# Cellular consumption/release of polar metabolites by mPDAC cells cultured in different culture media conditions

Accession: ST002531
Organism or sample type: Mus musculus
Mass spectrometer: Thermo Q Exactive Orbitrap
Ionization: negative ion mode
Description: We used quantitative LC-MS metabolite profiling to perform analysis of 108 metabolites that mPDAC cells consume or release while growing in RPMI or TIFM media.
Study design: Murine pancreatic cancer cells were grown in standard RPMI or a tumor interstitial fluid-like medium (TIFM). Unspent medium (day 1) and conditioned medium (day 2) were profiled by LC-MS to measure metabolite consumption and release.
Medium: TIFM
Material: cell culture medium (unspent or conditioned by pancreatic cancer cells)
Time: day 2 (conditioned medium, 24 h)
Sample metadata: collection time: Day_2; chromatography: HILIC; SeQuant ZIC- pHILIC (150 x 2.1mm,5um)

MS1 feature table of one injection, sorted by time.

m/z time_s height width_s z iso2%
166.040 571 1.5e5 13 - -
230.021 571 5.8e4 11 - -
242.082 571 5.3e4 13 - -
130.046 571 3.6e4 9 - -
94.978 572 9.9e4 13 - -
785.417 572 3.7e4 8 - -
188.423 572 2.3e4 8 - -
411.395 572 2.0e4 7 - -
152.045 574 2.0e5 17 - -
392.204 574 1.3e5 12 - -
268.097 574 1.2e5 11 - -
214.046 574 6.0e4 17 - -
226.050 574 5.3e4 12 - -
168.037 574 4.9e4 15 - -
94.972 574 3.9e4 26 - -
523.274 574 3.8e4 12 - -
388.171 574 3.3e4 8 - -
360.072 574 2.5e4 13 - -
238.042 574 2.4e4 7 - -
103.004 574 2.2e4 17 - -
104.413 574 1.9e4 33 - -
125.002 575 5.3e4 12 - -
89.038 575 5.2e4 11 - -
159.068 575 4.3e4 30 - -
170.044 575 2.6e4 9 - -
77.970 575 2.4e4 8 - -
131.060 576 1.5e5 14 - -
379.149 576 8.3e4 14 - -
654.346 576 5.9e4 12 - -
165.042 576 4.4e4 13 - -
676.329 576 3.7e4 12 - -
120.039 576 3.3e4 18 - -
469.116 576 3.1e4 13 - -
159.435 576 2.9e4 8 - -
572.269 576 2.8e4 11 - -
372.133 577 1.6e5 13 - -
141.992 577 1.3e5 15 - -
88.044 577 1.0e5 13 - -
130.070 577 6.4e4 8 - -
195.081 577 5.9e4 8 - -
130.052 577 5.8e4 12 - -
545.256 577 5.4e4 13 - -
637.968 577 4.9e4 8 - -
166.995 577 3.4e4 22 - -
88.047 577 3.3e4 13 - -
256.238 577 2.9e4 14 - -
320.558 577 2.0e4 13 - -
83.014 577 1.9e4 25 - -
180.061 578 1.8e5 18 - -
139.986 578 1.5e5 17 - -
268.106 578 1.4e5 8 - -
276.104 578 7.7e4 13 - -
463.097 578 6.4e4 15 - -
275.120 578 6.4e4 8 - -
184.063 578 5.1e4 35 - -
274.126 578 4.0e4 7 - -
257.035 578 3.2e4 12 - -
290.140 578 3.0e4 11 - -
87.046 578 3.0e4 56 - -
340.996 578 2.8e4 8 - -
116.036 578 2.7e4 17 - -
245.045 578 2.1e4 12 - -
131.036 579 2.1e5 22 - -
316.148 579 2.0e5 15 - -
361.010 579 1.7e5 17 1 -
436.168 579 6.5e4 8 - -
282.036 579 5.5e4 20 - -
360.014 579 5.2e4 25 - -
222.064 579 4.7e4 17 - -
547.172 579 4.6e4 13 - -
184.074 579 4.4e4 20 - -
417.191 579 4.3e4 14 - -
304.030 579 4.3e4 9 - -
125.025 579 4.1e4 19 - -
211.074 579 4.0e4 18 - -
305.098 579 3.6e4 7 - -
80.917 579 2.2e4 8 - -
264.074 579 2.1e4 19 - -
123.049 581 2.0e5 19 - -
149.056 581 1.2e5 17 - -
293.012 581 1.0e5 11 - -
289.052 581 7.4e4 19 - -
95.015 581 5.8e4 17 - -
265.004 581 2.9e4 9 - -
438.988 581 2.6e4 8 - -
217.043 581 2.3e4 9 - -
157.125 581 2.1e4 6 - -
248.074 582 2.4e5 21 - -
105.039 582 1.8e5 24 - -
194.047 582 1.5e5 13 - -
149.047 582 1.5e5 20 - -
205.054 582 1.2e5 28 - -
74.024 582 9.3e4 15 - -
85.030 582 9.2e4 28 - -
209.936 582 8.9e4 13 - -
232.927 582 7.2e4 14 - -
235.955 582 6.7e4 15 - -
136.053 582 6.6e4 21 - -
367.030 582 5.7e4 12 - -
174.956 582 5.3e4 13 - -
